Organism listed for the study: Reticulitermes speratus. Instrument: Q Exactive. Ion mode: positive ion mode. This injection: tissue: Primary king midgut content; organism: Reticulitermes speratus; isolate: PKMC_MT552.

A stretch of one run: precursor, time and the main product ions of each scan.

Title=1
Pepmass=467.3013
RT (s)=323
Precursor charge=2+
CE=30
73.0291 <122>
80.0552 <97>
87.0449 <162>
87.0809 <36>
89.0604 <999>
90.0637 <68>
91.5936 <135>
102.0681 <90>
107.0709 <91>
108.5876 <35>
124.0812 <86>
131.0705 <38>
133.0862 <803>
134.0896 <67>
149.1175 <142>
155.0993 <90>
177.1124 <344>
199.1253 <50>
221.1386 <63>
304.4203 <38>
309.1928 <37>
723.8322 <36>

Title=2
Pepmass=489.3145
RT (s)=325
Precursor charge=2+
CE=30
73.0293 <95>
80.0552 <82>
87.0450 <204>
89.0605 <999>
90.0635 <67>
91.5935 <103>
102.0681 <105>
107.0708 <60>
108.9587 <43>
124.0811 <69>
131.0703 <84>
133.0862 <805>
134.0893 <65>
149.1175 <164>
155.0993 <47>
177.1125 <373>
199.1259 <50>
221.1389 <51>
222.1427 <46>
283.1753 <55>
493.0003 <43>
906.5203 <49>

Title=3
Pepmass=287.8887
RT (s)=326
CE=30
55.0551 <23>
69.0707 <582>
70.0741 <44>
71.0500 <25>
83.0864 <21>
111.1174 <999>
112.1206 <120>
184.9693 <25>
224.9276 <22>

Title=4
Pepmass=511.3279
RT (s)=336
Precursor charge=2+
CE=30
73.0291 <136>
77.9781 <71>
82.6375 <75>
87.0449 <191>
89.0604 <999>
90.8814 <82>
91.5927 <153>
101.1788 <76>
107.0708 <116>
113.0198 <84>
124.0810 <125>
133.0863 <772>
135.6982 <73>
149.1172 <111>
177.1123 <272>
211.2310 <97>
301.1690 <89>
372.3771 <79>
639.1301 <87>
757.4772 <98>
825.0758 <99>

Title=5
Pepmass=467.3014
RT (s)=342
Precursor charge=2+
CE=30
73.0293 <82>
80.0552 <70>
87.0449 <189>
89.0605 <999>
91.5908 <93>
91.5960 <41>
102.0683 <133>
107.0711 <64>
115.0759 <38>
124.0812 <118>
131.0702 <62>
133.0861 <953>
134.0898 <51>
146.0939 <40>
149.1179 <113>
155.0990 <54>
177.1121 <321>
221.1383 <70>
265.1647 <41>
283.1767 <59>
414.8805 <38>
856.4792 <38>

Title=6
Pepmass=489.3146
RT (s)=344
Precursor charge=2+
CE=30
73.0291 <139>
80.0553 <91>
87.0449 <102>
89.0605 <999>
90.0636 <67>
91.5918 <89>
102.0680 <167>
107.0709 <67>
124.0811 <95>
131.0703 <59>
132.3117 <50>
133.0862 <780>
134.0895 <51>
149.1177 <180>
177.1126 <281>
221.1384 <65>
265.1642 <52>
283.1761 <48>
384.0092 <48>
478.7589 <50>
561.4425 <46>
878.7009 <52>

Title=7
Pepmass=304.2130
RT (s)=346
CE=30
69.0706 <301>
111.1174 <999>
112.1206 <75>
199.1695 <70>

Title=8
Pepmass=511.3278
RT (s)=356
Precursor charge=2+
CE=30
87.0447 <186>
89.0606 <783>
91.5897 <194>
91.5957 <163>
102.0684 <107>
124.3134 <73>
131.0710 <102>
133.0862 <999>
133.5562 <84>
138.5813 <77>
149.1174 <111>
158.6176 <83>
177.1118 <218>
329.8794 <84>
341.2073 <89>
437.4151 <86>

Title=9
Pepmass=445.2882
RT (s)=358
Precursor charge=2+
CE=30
73.0291 <105>
73.0653 <52>
80.0555 <75>
87.0446 <77>
87.0812 <51>
89.0605 <999>
91.5957 <51>
102.0678 <110>
124.0810 <75>
131.0712 <52>
133.0862 <859>
146.0940 <56>
149.1177 <160>
154.0755 <50>
167.0570 <52>
177.1127 <214>
221.1390 <58>
265.1647 <58>
277.8129 <49>
381.8022 <57>
873.1834 <62>
877.7562 <53>

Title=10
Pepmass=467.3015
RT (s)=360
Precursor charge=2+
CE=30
73.0290 <113>
80.0553 <73>
87.0446 <163>
89.0605 <999>
90.0635 <35>
91.5894 <63>
91.5951 <95>
102.0681 <128>
107.0707 <77>
124.0811 <95>
131.0704 <39>
133.0863 <901>
134.0892 <57>
144.0071 <34>
146.0935 <43>
149.1178 <151>
177.1124 <322>
199.1250 <59>
221.1391 <61>
283.1741 <53>
574.7291 <37>
913.6987 <39>

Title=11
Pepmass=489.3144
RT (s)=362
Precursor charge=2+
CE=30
71.8987 <36>
72.8378 <39>
73.0290 <109>
74.6953 <39>
80.0551 <57>
87.0449 <184>
89.0605 <999>
90.0636 <46>
91.5896 <41>
91.5947 <87>
102.0682 <124>
107.0710 <91>
133.0863 <860>
134.0892 <61>
149.1174 <192>
155.0989 <47>
177.1126 <287>
221.1392 <76>
327.2019 <58>
523.4384 <53>
603.7323 <45>
615.7083 <46>

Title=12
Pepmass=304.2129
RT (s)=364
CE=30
69.0706 <303>
111.1173 <999>
112.1206 <74>
199.1695 <63>

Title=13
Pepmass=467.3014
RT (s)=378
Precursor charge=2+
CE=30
73.0291 <106>
80.0552 <72>
87.0449 <152>
89.0605 <999>
90.0638 <42>
90.9775 <38>
91.5930 <128>
102.0681 <75>
107.0708 <113>
124.0810 <88>
131.0705 <65>
133.0863 <792>
134.0895 <41>
149.1170 <169>
155.0986 <51>
177.1123 <287>
199.1258 <102>
221.1383 <66>
273.8087 <38>
283.1746 <49>
732.7538 <38>
907.5878 <41>

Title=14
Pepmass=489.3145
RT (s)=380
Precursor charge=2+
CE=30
73.0291 <145>
80.0553 <68>
87.0447 <118>
89.0605 <999>
91.5898 <47>
91.5945 <67>
102.0679 <115>
107.0710 <63>
124.0809 <82>
131.0709 <78>
133.0863 <876>
134.0900 <65>
149.1174 <118>
155.0994 <64>
174.1338 <45>
175.0971 <52>
177.1124 <315>
260.3267 <48>
283.1743 <60>
511.0010 <44>
542.4284 <42>
735.3418 <45>

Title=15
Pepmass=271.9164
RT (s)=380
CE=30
54.9314 <111>
88.0706 <105>
106.0659 <261>
119.0860 <121>
151.0386 <124>
189.0007 <326>
190.9446 <124>
208.9553 <999>
226.9665 <215>
251.0019 <482>

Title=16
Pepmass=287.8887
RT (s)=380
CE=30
55.0551 <27>
69.0707 <564>
70.0741 <37>
71.0498 <23>
83.0864 <23>
111.1174 <999>
112.1206 <117>
184.9692 <28>
199.1701 <25>
224.9270 <24>

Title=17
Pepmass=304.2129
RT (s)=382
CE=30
69.0706 <307>
71.0499 <20>
111.1174 <999>
112.1206 <74>
199.1695 <66>

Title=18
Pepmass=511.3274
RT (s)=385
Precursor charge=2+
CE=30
73.0290 <132>
73.2071 <72>
80.0551 <79>
87.0447 <86>
87.6542 <77>
89.0604 <999>
91.5932 <340>
124.0810 <96>
129.4043 <67>
129.6068 <74>
133.0864 <848>
165.8977 <72>
177.1122 <344>
191.6091 <78>
221.1383 <90>
265.7776 <76>
282.2743 <79>

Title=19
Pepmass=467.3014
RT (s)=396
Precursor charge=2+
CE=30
73.0290 <120>
73.0656 <49>
80.0553 <127>
87.0448 <197>
89.0605 <999>
91.5930 <93>
102.0679 <119>
107.0707 <60>
117.0912 <50>
124.0811 <57>
131.0702 <42>
133.0862 <887>
134.0901 <44>
146.0943 <56>
149.1179 <158>
155.0996 <102>
175.0976 <40>
177.1124 <258>
199.1255 <75>
203.1280 <40>
221.1385 <63>
239.1497 <44>

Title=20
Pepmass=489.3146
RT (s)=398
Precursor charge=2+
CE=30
73.0289 <61>
80.0553 <67>
87.0447 <143>
89.0605 <999>
91.5894 <62>
91.5957 <134>
102.0684 <113>
107.0712 <42>
124.0805 <68>
131.0702 <58>
133.0862 <883>
134.8996 <52>
146.0941 <79>
149.1173 <107>
155.0986 <56>
177.1125 <231>
208.6519 <40>
221.1383 <42>
221.4581 <43>
327.1999 <77>
774.5685 <47>
908.0136 <48>

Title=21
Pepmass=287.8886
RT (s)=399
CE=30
55.0551 <28>
69.0707 <589>
70.0741 <38>
71.0499 <27>
111.1174 <999>
112.1207 <121>
184.9695 <33>
199.1697 <21>
224.9273 <28>

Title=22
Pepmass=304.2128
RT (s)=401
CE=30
69.0706 <303>
71.0499 <20>
111.1173 <999>
112.1206 <77>
199.1695 <68>

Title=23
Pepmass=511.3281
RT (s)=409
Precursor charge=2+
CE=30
73.0288 <102>
78.8864 <78>
85.0240 <97>
87.0445 <238>
89.0605 <999>
91.5918 <361>
102.0678 <77>
123.8890 <72>
128.4613 <75>
133.0862 <733>
134.4864 <76>
149.1177 <130>
177.1126 <211>
178.1180 <82>
285.2631 <105>
298.8531 <87>
354.9044 <99>
394.1221 <103>
628.4346 <98>
660.0347 <112>

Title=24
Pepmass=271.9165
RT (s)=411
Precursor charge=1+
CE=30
59.9064 <88>
106.0656 <234>
116.1571 <90>
174.9850 <176>
189.0010 <357>
208.9555 <999>
226.9655 <260>
231.0478 <156>
251.0021 <545>

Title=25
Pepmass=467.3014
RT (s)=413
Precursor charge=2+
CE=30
73.0291 <100>
73.0653 <40>
80.0553 <99>
87.0448 <152>
89.0605 <999>
90.0636 <44>
91.5921 <44>
102.0680 <65>
107.0710 <74>
124.0812 <91>
131.0706 <48>
131.1071 <35>
133.0862 <822>
134.0897 <54>
149.1176 <129>
155.0997 <52>
177.1124 <256>
178.1162 <38>
221.1391 <65>
379.2885 <38>
626.4004 <38>
833.4351 <40>

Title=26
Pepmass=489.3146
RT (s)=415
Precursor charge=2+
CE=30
73.0291 <75>
80.0549 <51>
87.0447 <134>
89.0605 <999>
90.0636 <38>
91.5892 <72>
91.5953 <90>
102.0681 <106>
124.0810 <46>
131.0704 <69>
133.0862 <721>
149.1178 <130>
155.0989 <53>
166.3170 <37>
177.1126 <286>
199.1253 <63>
217.5572 <39>
221.1387 <51>
338.6093 <44>
669.5609 <42>
843.6569 <40>
847.2613 <42>

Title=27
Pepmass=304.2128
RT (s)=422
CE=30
69.0707 <299>
111.1174 <999>
112.1206 <74>
199.1695 <65>

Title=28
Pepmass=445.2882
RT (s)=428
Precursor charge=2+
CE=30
73.0291 <52>
73.0656 <47>
80.0554 <110>
87.0449 <119>
89.0605 <999>
91.5914 <86>
102.0681 <78>
107.0713 <72>
124.0810 <92>
131.0708 <74>
133.0863 <681>
134.0893 <47>
146.0940 <46>
149.1174 <153>
155.0994 <55>
177.1132 <237>
177.6157 <42>
199.1261 <50>
221.1400 <69>
283.1739 <66>
359.0294 <51>
887.4613 <42>

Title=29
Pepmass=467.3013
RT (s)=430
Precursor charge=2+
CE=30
73.0292 <88>
80.0550 <65>
87.0448 <149>
87.0805 <32>
89.0604 <999>
90.0640 <35>
91.5929 <102>
102.0683 <115>
107.0708 <52>
124.0809 <82>
128.0042 <34>
131.0705 <49>
133.0862 <926>
134.0899 <68>
149.1176 <121>
150.2058 <31>
155.0990 <88>
175.0961 <36>
177.1123 <269>
199.1252 <44>
221.1391 <80>
283.1763 <46>

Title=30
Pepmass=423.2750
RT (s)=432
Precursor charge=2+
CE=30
61.2093 <130>
80.0552 <239>
82.5010 <145>
89.0605 <952>
90.9772 <442>
91.5915 <344>
112.3924 <129>
114.2447 <112>
127.1124 <137>
133.0863 <999>
147.3944 <130>
177.1118 <170>
180.5779 <123>
582.5362 <145>
623.0916 <141>

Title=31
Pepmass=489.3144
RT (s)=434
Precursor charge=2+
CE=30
73.0291 <156>
78.3489 <45>
80.0552 <87>
87.0451 <214>
89.0605 <999>
90.0638 <63>
91.5931 <100>
102.0680 <77>
107.0710 <69>
117.0913 <54>
124.0815 <70>
131.0707 <53>
133.0862 <959>
134.0899 <65>
149.1177 <153>
155.0984 <46>
177.1125 <350>
199.1259 <55>
221.1382 <74>
422.8403 <54>
550.8854 <54>
613.1807 <47>

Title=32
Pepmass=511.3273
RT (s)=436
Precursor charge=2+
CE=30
73.0289 <109>
75.5189 <80>
83.2809 <77>
87.0445 <146>
89.0605 <999>
89.1346 <81>
91.5894 <170>
91.5948 <301>
131.7835 <93>
133.0864 <888>
149.1166 <155>
177.1125 <346>
192.0928 <87>
272.3050 <83>
358.8770 <91>
382.8894 <96>
420.7133 <92>
480.0737 <101>
523.6731 <105>
795.0388 <97>
914.5423 <94>
986.2385 <110>

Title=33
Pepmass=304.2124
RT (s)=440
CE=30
69.0707 <301>
111.1174 <999>
112.1207 <77>
199.1695 <61>

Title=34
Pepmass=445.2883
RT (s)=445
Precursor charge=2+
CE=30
69.0706 <48>
73.0291 <63>
80.0555 <78>
87.0447 <160>
89.0604 <999>
91.5930 <122>
102.0682 <73>
107.0708 <80>
121.1221 <51>
124.0815 <68>
133.0861 <798>
149.1176 <140>
155.0995 <60>
166.6821 <49>
177.1120 <285>
203.1268 <66>
221.1389 <56>
280.4992 <46>
300.7976 <47>
359.0295 <92>
504.4460 <54>
873.2665 <56>

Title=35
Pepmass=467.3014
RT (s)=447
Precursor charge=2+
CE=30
73.0291 <81>
80.0551 <100>
87.0449 <153>
89.0605 <999>
90.0639 <47>
91.5925 <112>
102.0681 <101>
107.0711 <59>
124.0812 <50>
131.0708 <62>
133.0862 <815>
134.0896 <62>
146.0938 <47>
149.1176 <122>
155.0996 <54>
177.1127 <233>
206.7871 <33>
221.1385 <73>
265.1633 <46>
283.1754 <35>
311.6193 <29>
460.7341 <30>

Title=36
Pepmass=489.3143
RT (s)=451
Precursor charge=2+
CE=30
72.2668 <38>
73.0290 <121>
80.0549 <42>
87.0446 <168>
88.4911 <35>
89.0606 <999>
90.0644 <36>
91.5935 <161>
102.0682 <86>
107.0706 <56>
124.0813 <73>
133.0864 <663>
134.0898 <70>
149.1173 <108>
155.1000 <39>
177.1124 <289>
199.1260 <50>
216.7658 <41>
221.1398 <52>
550.1523 <42>
808.3799 <45>
970.3748 <46>

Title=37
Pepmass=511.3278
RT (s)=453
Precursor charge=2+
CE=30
73.0294 <69>
87.0446 <221>
89.0605 <999>
91.5924 <154>
97.3579 <66>
108.7077 <70>
115.0747 <65>
133.0863 <965>
136.5603 <83>
177.1125 <263>
297.6292 <78>
422.8485 <84>
467.6732 <76>
790.3435 <88>
951.2278 <85>

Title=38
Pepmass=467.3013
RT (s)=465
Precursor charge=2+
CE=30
73.0291 <93>
80.0553 <95>
87.0447 <150>
89.0605 <999>
90.0637 <38>
91.5921 <117>
91.5976 <46>
102.0680 <117>
107.0705 <63>
121.1224 <39>
124.0815 <83>
133.0863 <714>
133.5879 <45>
134.0897 <65>
146.0934 <51>
149.1178 <135>
155.0993 <96>
175.0965 <45>
177.1122 <255>
199.1251 <44>
221.1389 <49>
283.1748 <52>

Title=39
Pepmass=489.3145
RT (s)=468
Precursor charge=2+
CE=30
73.0291 <106>
73.0653 <38>
80.0552 <87>
87.0447 <148>
89.0606 <999>
91.5940 <141>
102.0681 <150>
107.0712 <72>
124.0810 <65>
131.0702 <51>
133.0862 <760>
134.0893 <39>
134.1393 <36>
149.1178 <108>
155.0992 <76>
159.1011 <38>
175.0963 <40>
177.1125 <294>
221.1392 <58>
283.1759 <40>
308.8026 <45>
410.1672 <46>

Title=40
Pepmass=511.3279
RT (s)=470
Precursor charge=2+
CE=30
73.0292 <92>
83.4384 <71>
84.6460 <74>
87.0449 <196>
89.0605 <999>
91.5929 <169>
95.8481 <72>
102.0681 <97>
114.1811 <75>
117.0916 <87>
133.0861 <752>
149.1178 <115>
155.8201 <95>
171.0631 <89>
177.1125 <280>
304.4130 <91>
554.8891 <89>
578.3950 <89>
683.7983 <91>
784.7928 <108>

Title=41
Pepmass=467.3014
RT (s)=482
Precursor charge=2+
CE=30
73.0291 <90>
73.0655 <42>
80.0551 <122>
87.0448 <161>
89.0605 <999>
90.0636 <44>
91.5939 <126>
102.0682 <155>
107.0707 <63>
124.0813 <92>
131.0708 <50>
133.0862 <814>
134.0898 <51>
149.1175 <121>
155.0997 <72>
175.0969 <39>
177.1124 <262>
199.6284 <40>
221.1400 <70>
389.9159 <37>
472.4478 <36>
749.4239 <41>

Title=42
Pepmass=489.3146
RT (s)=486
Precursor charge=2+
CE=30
73.0290 <138>
73.0656 <41>
80.0554 <105>
87.0448 <124>
89.0605 <999>
90.0638 <42>
91.5945 <150>
102.0681 <86>
107.0711 <78>
113.1380 <38>
124.0812 <112>
131.0707 <50>
133.0862 <831>
149.1176 <134>
155.0992 <72>
164.1048 <42>
177.1120 <314>
221.1395 <78>
503.3511 <47>
928.4478 <42>
947.9503 <46>
957.7118 <47>

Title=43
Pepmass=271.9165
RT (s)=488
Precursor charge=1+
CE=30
97.0960 <126>
106.0655 <354>
159.9158 <147>
164.8602 <175>
165.9722 <143>
189.0009 <219>
190.9442 <280>
208.9551 <999>
226.9653 <289>
251.0025 <653>
257.3224 <169>
269.0134 <222>

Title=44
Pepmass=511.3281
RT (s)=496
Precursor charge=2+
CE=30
73.0292 <104>
87.0449 <145>
87.1083 <78>
89.0607 <997>
91.5934 <176>
133.0863 <999>
134.0899 <109>
149.1180 <146>
177.1123 <307>
229.5664 <84>
254.3235 <94>
365.2220 <107>
471.2995 <97>
670.1256 <100>

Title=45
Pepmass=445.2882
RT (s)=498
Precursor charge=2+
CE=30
69.0706 <47>
73.0292 <148>
80.0552 <112>
87.0447 <146>
87.0808 <62>
89.0605 <999>
90.0638 <88>
91.0583 <69>
91.5926 <82>
102.0680 <118>
107.0709 <102>
133.0863 <722>
142.8639 <44>
146.0942 <66>
149.1177 <157>
155.1000 <63>
177.1118 <253>
178.1158 <42>
244.5801 <42>
359.0279 <69>
660.7829 <50>
739.0505 <51>

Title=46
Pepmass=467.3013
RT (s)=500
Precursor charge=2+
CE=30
73.0291 <102>
80.0553 <142>
87.0447 <149>
89.0605 <999>
91.5944 <90>
102.0682 <89>
107.0711 <75>
111.0732 <34>
124.0817 <48>
131.0705 <63>
133.0862 <866>
134.0901 <55>
146.0936 <35>
149.1174 <126>
155.0995 <67>
177.1120 <231>
199.1260 <39>
221.1388 <64>
283.1777 <45>
293.5500 <35>
309.1966 <39>
475.7175 <35>

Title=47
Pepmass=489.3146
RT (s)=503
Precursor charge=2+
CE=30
73.0292 <89>
80.0551 <112>
87.0451 <178>
89.0605 <999>
90.0636 <48>
91.5925 <80>
102.0681 <91>
124.0809 <82>
131.0705 <53>
133.0862 <857>
149.1178 <145>
155.0992 <72>
173.9241 <38>
175.0971 <49>
177.1129 <311>
199.1249 <51>
199.6272 <49>
263.2319 <40>
304.6850 <41>
483.1715 <41>
708.2589 <59>
831.9522 <47>

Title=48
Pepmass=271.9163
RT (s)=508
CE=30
67.9821 <93>
71.0500 <88>
84.9118 <100>
84.9603 <118>
106.0657 <244>
119.1408 <93>
189.0005 <165>
208.9556 <999>
226.9680 <221>
231.0486 <120>
231.8406 <130>
251.0021 <672>

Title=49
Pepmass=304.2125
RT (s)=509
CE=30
69.0708 <308>
111.1175 <999>
112.1208 <76>
199.1698 <69>

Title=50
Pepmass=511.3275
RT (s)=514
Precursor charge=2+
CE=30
87.0449 <176>
89.0605 <999>
90.0630 <69>
91.5916 <144>
92.6539 <70>
95.0286 <84>
102.0685 <119>
121.7109 <70>
124.0808 <114>
129.1525 <88>
133.0861 <923>
149.1175 <170>
155.0994 <87>
177.1123 <274>
178.1154 <80>
192.8094 <81>
199.1251 <160>
216.4097 <86>
221.1382 <103>
384.6577 <88>
622.3151 <102>
786.5858 <97>

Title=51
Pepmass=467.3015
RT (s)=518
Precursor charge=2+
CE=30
73.0291 <96>
73.0654 <43>
80.0550 <71>
87.0449 <150>
89.0605 <999>
90.0639 <53>
91.5947 <105>
102.0681 <107>
107.0710 <93>
124.0816 <82>
131.0703 <53>
133.0864 <827>
146.0932 <49>
149.1176 <135>
155.0989 <36>
177.1124 <311>
221.1388 <46>
253.4268 <36>
410.3713 <37>
732.8306 <39>
842.8616 <38>
901.3314 <40>

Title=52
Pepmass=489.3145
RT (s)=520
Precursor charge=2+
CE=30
73.0290 <127>
73.0656 <39>
77.1032 <40>
87.0446 <217>
89.0605 <978>
91.5954 <94>
102.0682 <88>
107.0707 <103>
124.0808 <105>
131.0703 <53>
133.0862 <999>
134.0896 <85>
149.1176 <132>
155.0990 <86>
177.1122 <308>
199.1265 <93>
221.1383 <66>
265.7491 <39>
283.1736 <53>
603.8176 <43>
716.6791 <50>
849.7457 <44>

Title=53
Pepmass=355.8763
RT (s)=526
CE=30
50.2402 <392>
56.1754 <392>
56.6451 <460>
65.1304 <561>
90.9772 <908>
91.5907 <999>
91.5961 <532>
141.9678 <480>
249.1843 <584>
274.4460 <592>
332.5098 <496>

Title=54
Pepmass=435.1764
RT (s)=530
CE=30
57.0345 <388>
70.9795 <152>
72.9944 <112>
75.0449 <667>
90.9775 <198>
93.0553 <999>
106.0660 <188>
132.0452 <551>
183.8640 <136>
185.2048 <129>
198.0055 <139>
220.9358 <163>
233.9451 <141>
308.8583 <179>
334.8370 <172>
352.8470 <156>
383.7252 <147>
394.8964 <148>
414.8759 <137>

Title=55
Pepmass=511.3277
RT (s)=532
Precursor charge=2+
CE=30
73.0292 <78>
73.2661 <68>
79.1304 <66>
80.0551 <149>
84.4261 <85>
86.2943 <70>
87.0445 <217>
89.0606 <999>
91.5931 <398>
102.0681 <161>
133.0862 <988>
149.1177 <181>
155.0993 <98>
177.1125 <236>
202.8483 <84>
221.1381 <138>
317.0575 <87>
472.2450 <91>
572.2578 <109>
771.3784 <107>

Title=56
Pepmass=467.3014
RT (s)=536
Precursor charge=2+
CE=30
73.0292 <126>
80.0553 <119>
87.0451 <130>
89.0606 <999>
90.0636 <54>
90.9775 <45>
91.5921 <67>
102.0681 <122>
107.0709 <73>
124.0813 <71>
131.0707 <66>
131.1078 <41>
133.0863 <894>
134.0897 <80>
149.1177 <140>
155.0993 <49>
164.1044 <36>
175.0964 <44>
177.1127 <338>
221.1394 <79>
265.1645 <36>
566.0169 <37>

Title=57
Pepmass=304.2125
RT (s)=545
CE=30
69.0707 <301>
71.0499 <21>
111.1174 <999>
112.1206 <76>
199.1695 <70>

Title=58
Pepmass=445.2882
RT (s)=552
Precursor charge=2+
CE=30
73.0292 <109>
80.0551 <92>
87.0447 <88>
87.0810 <55>
87.2488 <44>
89.0605 <999>
91.5925 <159>
102.0683 <152>
107.0712 <71>
124.0808 <97>
131.0708 <50>
133.0864 <812>
134.0894 <52>
146.0942 <49>
149.1180 <114>
155.0994 <76>
177.1121 <255>
199.1262 <63>
221.1381 <67>
351.5265 <44>
359.0307 <67>
627.4179 <53>

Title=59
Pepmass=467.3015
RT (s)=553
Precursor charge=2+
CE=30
73.0291 <144>
80.0552 <147>
87.0447 <119>
87.0810 <43>
89.0606 <999>
90.0637 <43>
91.5935 <54>
102.0682 <155>
107.0708 <48>
124.0810 <73>
131.0707 <72>
133.0864 <921>
146.0934 <43>
149.1175 <183>
155.0997 <87>
175.0968 <56>
177.1130 <317>
221.1386 <56>
283.1748 <76>
318.4219 <43>
424.9505 <42>
925.1244 <40>

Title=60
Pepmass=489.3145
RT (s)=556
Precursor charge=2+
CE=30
73.0291 <68>
80.0553 <47>
87.0446 <143>
89.0606 <999>
90.0641 <52>
91.5949 <71>
102.0681 <118>
107.0708 <119>
124.0810 <57>
131.0708 <51>
133.0864 <941>
134.0892 <65>
146.0942 <54>
149.1175 <120>
155.0995 <94>
177.1120 <279>
194.8150 <44>
221.1368 <55>
295.5978 <44>
478.9710 <43>
527.1906 <43>
768.8139 <52>
